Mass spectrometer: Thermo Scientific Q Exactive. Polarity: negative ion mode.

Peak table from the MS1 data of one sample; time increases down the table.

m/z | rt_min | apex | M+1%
127.015 | 12.78 | 3.7e4 | -
175.061 | 12.79 | 7.7e4 | -
141.070 | 12.80 | 2.2e5 | -
205.072 | 12.82 | 5.8e4 | -
174.992 | 12.83 | 1.8e5 | -
165.019 | 12.83 | 1.2e5 | -
131.035 | 12.83 | 1.0e5 | -
161.046 | 12.84 | 1.2e5 | -
132.982 | 12.84 | 3.6e4 | -
173.045 | 12.85 | 9.4e4 | -
191.056 | 12.85 | 7.6e4 | -
115.004 | 12.87 | 7.6e4 | -
179.056 | 12.88 | 3.6e4 | -
103.004 | 12.90 | 3.5e5 | -
177.040 | 12.90 | 6.0e4 | -
203.056 | 12.90 | 4.3e4 | -
98.972 | 12.91 | 4.6e4 | -
189.040 | 12.91 | 4.3e4 | -
105.955 | 12.91 | 4.1e4 | -
175.025 | 12.94 | 4.6e4 | -
163.025 | 12.94 | 3.7e4 | -
140.963 | 12.95 | 1.8e5 | -
179.038 | 12.99 | 2.4e5 | -
196.976 | 12.99 | 3.6e4 | -
141.071 | 13.00 | 1.6e5 | -
136.892 | 13.01 | 5.4e4 | -
193.024 | 13.01 | 4.4e4 | -
105.955 | 13.04 | 3.7e4 | -
173.009 | 13.04 | 3.4e4 | -
111.009 | 13.05 | 2.5e5 | -
156.999 | 13.05 | 1.0e5 | -
294.993 | 13.05 | 8.3e4 | -
195.906 | 13.05 | 8.0e4 | -
98.974 | 13.05 | 6.8e4 | -
159.939 | 13.05 | 5.1e4 | -
114.934 | 13.05 | 4.0e4 | -
160.935 | 13.06 | 1.1e5 | -
117.929 | 13.06 | 9.3e4 | -
134.895 | 13.07 | 1.9e5 | -
314.905 | 13.07 | 5.4e4 | -
236.953 | 13.07 | 4.5e4 | -
158.939 | 13.08 | 2.6e5 | -
140.964 | 13.09 | 1.2e5 | -
196.895 | 13.09 | 8.0e4 | -
96.939 | 13.10 | 1.1e5 | -
194.946 | 13.11 | 2.5e5 | -
176.936 | 13.11 | 1.1e5 | -
97.000 | 13.11 | 1.1e5 | -
299.202 | 13.11 | 4.5e4 | -
115.921 | 13.11 | 4.2e4 | -
159.965 | 13.12 | 7.4e4 | -
78.981 | 13.12 | 3.4e4 | -
174.947 | 13.13 | 2.4e5 | -
97.001 | 13.15 | 1.0e5 | -
115.004 | 13.15 | 3.8e4 | -
171.139 | 13.17 | 1.0e5 | -
96.939 | 13.20 | 1.1e5 | -
154.940 | 13.20 | 3.8e4 | -
78.936 | 13.20 | 3.6e4 | -
140.963 | 13.22 | 1.5e5 | -
83.001 | 13.22 | 3.9e4 | -
179.038 | 13.24 | 2.7e5 | -
141.070 | 13.33 | 1.6e5 | -
141.071 | 13.36 | 1.4e5 | -
143.108 | 13.38 | 1.3e5 | -
129.092 | 13.39 | 6.4e4 | -
157.123 | 13.41 | 1.7e5 | -
105.955 | 13.42 | 4.1e4 | -
155.063 | 13.43 | 4.0e4 | -
96.939 | 13.48 | 6.2e4 | -
141.071 | 13.53 | 1.5e5 | -
156.998 | 13.55 | 1.2e5 | -
140.963 | 13.56 | 1.6e5 | -
269.212 | 13.56 | 8.0e4 | -
271.228 | 13.56 | 4.4e4 | -
172.098 | 13.56 | 3.3e4 | -
141.070 | 13.62 | 1.6e5 | -
116.035 | 13.63 | 1.1e5 | -
118.051 | 13.63 | 6.4e4 | -
92.034 | 13.63 | 5.2e4 | -
83.049 | 13.63 | 4.6e4 | -
119.077 | 13.63 | 3.3e4 | -
105.955 | 13.68 | 3.6e4 | -
140.963 | 13.75 | 1.5e5 | -
96.939 | 13.75 | 6.3e4 | -
97.000 | 13.76 | 5.5e4 | -
140.964 | 13.83 | 1.5e5 | -
96.939 | 13.83 | 5.6e4 | -
97.000 | 13.86 | 5.8e4 | -
83.049 | 13.86 | 3.8e4 | -
199.170 | 13.87 | 1.2e5 | -
140.963 | 13.96 | 1.6e5 | -
96.939 | 13.96 | 5.5e4 | -
98.025 | 13.97 | 2.5e5 | -
116.035 | 13.97 | 1.2e5 | -
130.051 | 13.97 | 8.0e4 | -
118.051 | 13.97 | 7.1e4 | -
92.034 | 13.97 | 6.2e4 | -
158.082 | 13.97 | 4.8e4 | -
144.067 | 13.97 | 4.8e4 | -
83.001 | 13.97 | 4.8e4 | -
76.012 | 13.97 | 3.9e4 | -
172.098 | 13.97 | 3.4e4 | -
156.998 | 14.01 | 1.1e5 | -
105.955 | 14.04 | 3.5e4 | -
154.940 | 14.09 | 3.9e4 | -
98.974 | 14.10 | 3.4e4 | -
155.064 | 14.15 | 3.7e4 | -
97.001 | 14.23 | 3.5e4 | -
155.064 | 14.23 | 3.4e4 | -
83.001 | 14.25 | 3.8e4 | -
140.963 | 14.27 | 1.6e5 | -
141.070 | 14.30 | 1.6e5 | -
155.063 | 14.31 | 4.0e4 | -
140.963 | 14.36 | 1.6e5 | -
96.939 | 14.36 | 5.0e4 | -
96.939 | 14.39 | 4.5e4 | -
83.001 | 14.39 | 3.5e4 | -
156.998 | 14.40 | 1.2e5 | -
158.082 | 14.45 | 7.0e4 | -
124.052 | 14.45 | 7.0e4 | -
144.067 | 14.45 | 6.3e4 | -
271.228 | 14.45 | 5.2e4 | -
255.197 | 14.45 | 3.9e4 | -
83.001 | 14.47 | 3.9e4 | -
141.070 | 14.49 | 1.6e5 | -
246.981 | 14.54 | 5.3e4 | -
105.955 | 14.54 | 4.4e4 | -
140.964 | 14.61 | 1.6e5 | -
141.071 | 14.65 | 1.6e5 | -
156.998 | 14.71 | 1.2e5 | -
140.964 | 14.72 | 1.6e5 | -
143.991 | 14.72 | 5.5e4 | -
154.940 | 14.72 | 3.8e4 | -
97.001 | 14.75 | 3.9e4 | -
155.064 | 14.75 | 3.5e4 | -
141.071 | 14.79 | 1.6e5 | -
98.025 | 14.81 | 3.7e5 | -
111.020 | 14.81 | 3.6e5 | -
116.035 | 14.81 | 2.0e5 | -
130.051 | 14.81 | 1.3e5 | -
118.051 | 14.81 | 8.8e4 | -
92.034 | 14.81 | 8.5e4 | -
144.067 | 14.81 | 8.0e4 | -
90.028 | 14.81 | 7.4e4 | -
158.082 | 14.81 | 5.9e4 | -
172.098 | 14.81 | 4.6e4 | -
127.015 | 14.81 | 4.1e4 | -
165.078 | 14.81 | 3.9e4 | -
83.049 | 14.81 | 3.4e4 | -
140.963 | 14.82 | 1.7e5 | -
83.001 | 14.82 | 5.0e4 | -
96.939 | 14.82 | 4.5e4 | -
204.971 | 14.83 | 6.7e4 | -
96.939 | 14.85 | 4.2e4 | -
154.940 | 14.85 | 3.5e4 | -
140.964 | 14.87 | 1.5e5 | -
181.009 | 14.94 | 7.8e4 | -
140.963 | 15.00 | 1.5e5 | -
140.963 | 15.09 | 1.3e5 | -
156.998 | 15.09 | 1.2e5 | -
198.954 | 15.14 | 5.4e4 | -
280.957 | 15.15 | 3.6e4 | -
105.955 | 15.18 | 3.7e4 | -
158.082 | 15.19 | 6.3e4 | -
172.098 | 15.19 | 5.9e4 | -
120.017 | 15.27 | 3.5e4 | -
140.964 | 15.33 | 2.1e5 | -
134.865 | 15.35 | 9.7e4 | -
136.863 | 15.35 | 4.1e4 | -
132.868 | 15.36 | 1.5e5 | -
224.803 | 15.36 | 6.7e4 | -
105.955 | 15.37 | 4.6e4 | -
134.866 | 15.38 | 6.6e4 | -
97.000 | 15.38 | 5.8e4 | -
213.015 | 15.38 | 5.7e4 | -
83.001 | 15.38 | 3.4e4 | -
92.034 | 15.39 | 1.3e5 | -
99.009 | 15.39 | 6.0e4 | -
147.947 | 15.42 | 3.0e5 | -
205.072 | 15.42 | 5.6e4 | -
74.024 | 15.43 | 2.7e5 | -
96.939 | 15.44 | 6.2e4 | -
112.051 | 15.44 | 3.4e4 | -
141.070 | 15.46 | 2.1e5 | -
126.056 | 15.46 | 1.8e5 | -
127.001 | 15.46 | 1.4e5 | -
137.036 | 15.46 | 1.2e5 | -
100.004 | 15.46 | 1.1e5 | -
72.993 | 15.46 | 6.8e4 | -
83.049 | 15.46 | 6.5e4 | -
124.052 | 15.47 | 3.3e5 | -
128.035 | 15.47 | 2.8e5 | -
140.963 | 15.47 | 2.1e5 | -
171.066 | 15.47 | 1.8e5 | -
159.066 | 15.47 | 1.7e5 | -
127.077 | 15.47 | 7.8e4 | -
213.113 | 15.47 | 4.6e4 | -
299.006 | 15.47 | 3.4e4 | -
185.082 | 15.48 | 2.7e5 | -
